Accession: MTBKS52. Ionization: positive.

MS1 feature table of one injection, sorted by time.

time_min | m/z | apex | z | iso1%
15.42 | 102.129 | 1.7e1 | - | -
15.42 | 513.537 | 1.4e1 | - | -
15.43 | 623.641 | 2.1e1 | - | -
15.43 | 101.974 | 1.5e1 | - | -
15.43 | 109.522 | 8.1e0 | - | -
15.43 | 131.539 | 5.1e0 | - | -
15.44 | 634.639 | 3.7e1 | - | -
15.44 | 600.556 | 2.4e1 | - | -
15.44 | 114.018 | 1.9e1 | - | -
15.44 | 663.680 | 1.9e1 | - | -
15.44 | 570.592 | 1.3e1 | - | -
15.45 | 510.503 | 3.4e1 | - | -
15.45 | 608.614 | 3.2e1 | - | -
15.45 | 482.468 | 1.9e1 | - | -
15.45 | 100.960 | 1.3e1 | - | -
15.45 | 718.738 | 1.1e1 | - | -
15.45 | 363.833 | 5.1e0 | - | -
15.46 | 548.529 | 4.3e1 | - | -
15.46 | 523.508 | 1.7e1 | - | -
15.46 | 521.496 | 1.6e1 | - | -
15.46 | 712.695 | 1.1e1 | - | -
15.47 | 147.948 | 9.9e0 | - | -
15.47 | 602.598 | 2.9e1 | - | -
15.47 | 512.533 | 2.6e1 | - | -
15.47 | 579.579 | 1.9e1 | - | -
15.47 | 527.541 | 1.7e1 | - | -
15.48 | 592.585 | 4.4e1 | - | -
15.48 | 670.634 | 2.3e1 | - | -
15.48 | 505.459 | 1.2e1 | - | -
15.48 | 533.504 | 1.1e1 | - | -
15.49 | 594.611 | 4.3e1 | - | -
15.49 | 554.572 | 4.2e1 | - | -
15.49 | 562.550 | 3.7e1 | - | -
15.49 | 609.616 | 2.9e1 | - | -
15.49 | 715.194 | 2.2e1 | - | -
15.49 | 541.571 | 2.2e1 | - | -
15.49 | 273.171 | 1.5e1 | - | -
15.50 | 142.998 | 3.2e1 | - | -
15.50 | 496.498 | 2.9e1 | - | -
15.50 | 588.555 | 2.8e1 | - | -
15.50 | 574.543 | 2.8e1 | - | -
15.50 | 506.475 | 2.2e1 | - | -
15.50 | 286.912 | 2.0e1 | - | -
15.50 | 732.759 | 1.1e1 | - | -
15.51 | 636.648 | 3.0e1 | - | -
15.51 | 614.561 | 2.9e1 | - | -
15.51 | 644.622 | 2.1e1 | - | -
15.51 | 101.970 | 1.0e1 | - | -
15.51 | 124.968 | 7.2e0 | - | -
15.52 | 562.541 | 3.7e1 | - | -
15.52 | 534.510 | 3.7e1 | - | -
15.52 | 650.651 | 3.4e1 | - | -
15.52 | 470.476 | 2.0e1 | - | -
15.52 | 575.536 | 1.6e1 | - | -
15.52 | 486.523 | 9.8e0 | - | -
15.52 | 157.092 | 9.1e0 | - | -
15.53 | 647.652 | 1.3e1 | - | -
15.53 | 207.016 | 6.4e0 | - | -
15.53 | 688.684 | 2.5e1 | - | -
15.54 | 115.969 | 3.7e1 | - | -
15.54 | 141.953 | 2.4e1 | - | -
15.54 | 506.484 | 2.3e1 | - | -
15.54 | 149.029 | 1.1e1 | - | -
15.55 | 508.500 | 3.0e1 | - | -
15.55 | 110.027 | 1.3e1 | - | -
15.56 | 588.565 | 3.3e1 | - | -
15.56 | 591.577 | 2.6e1 | - | -
15.56 | 511.527 | 2.1e1 | - | -
15.56 | 692.723 | 1.7e1 | - | -
15.56 | 704.726 | 1.5e1 | - | -
15.56 | 680.702 | 1.5e1 | - | -
15.56 | 665.694 | 1.4e1 | - | -
15.56 | 102.510 | 1.0e1 | - | -
15.56 | 641.586 | 9.1e0 | - | -
15.56 | 215.132 | 7.1e0 | - | -
15.57 | 165.997 | 2.4e1 | - | -
15.57 | 114.019 | 2.3e1 | - | -
15.57 | 138.978 | 1.7e1 | - | -
15.57 | 495.848 | 1.3e1 | - | -
15.58 | 630.612 | 2.5e1 | - | -
15.58 | 633.614 | 1.9e1 | - | -
15.58 | 273.173 | 1.9e1 | - | -
15.58 | 637.644 | 1.9e1 | - | -
15.58 | 575.554 | 1.8e1 | - | -
15.58 | 183.966 | 1.6e1 | - | -
15.58 | 286.911 | 1.4e1 | - | -
15.58 | 156.997 | 1.1e1 | - | -
15.58 | 109.520 | 9.3e0 | - | -
15.58 | 103.959 | 1.8e1 | - | -
15.58 | 663.487 | 7.1e0 | - | -
15.59 | 550.535 | 4.3e1 | - | -
15.59 | 554.577 | 4.0e1 | - | -
15.59 | 532.490 | 2.4e1 | - | -
15.59 | 649.670 | 2.3e1 | - | -
15.59 | 679.712 | 1.3e1 | - | -
15.59 | 480.480 | 1.1e1 | - | -
15.60 | 568.588 | 4.0e1 | - | -
15.60 | 563.554 | 3.2e1 | - | -
15.60 | 117.969 | 1.4e1 | - | -
15.60 | 657.602 | 1.4e1 | - | -
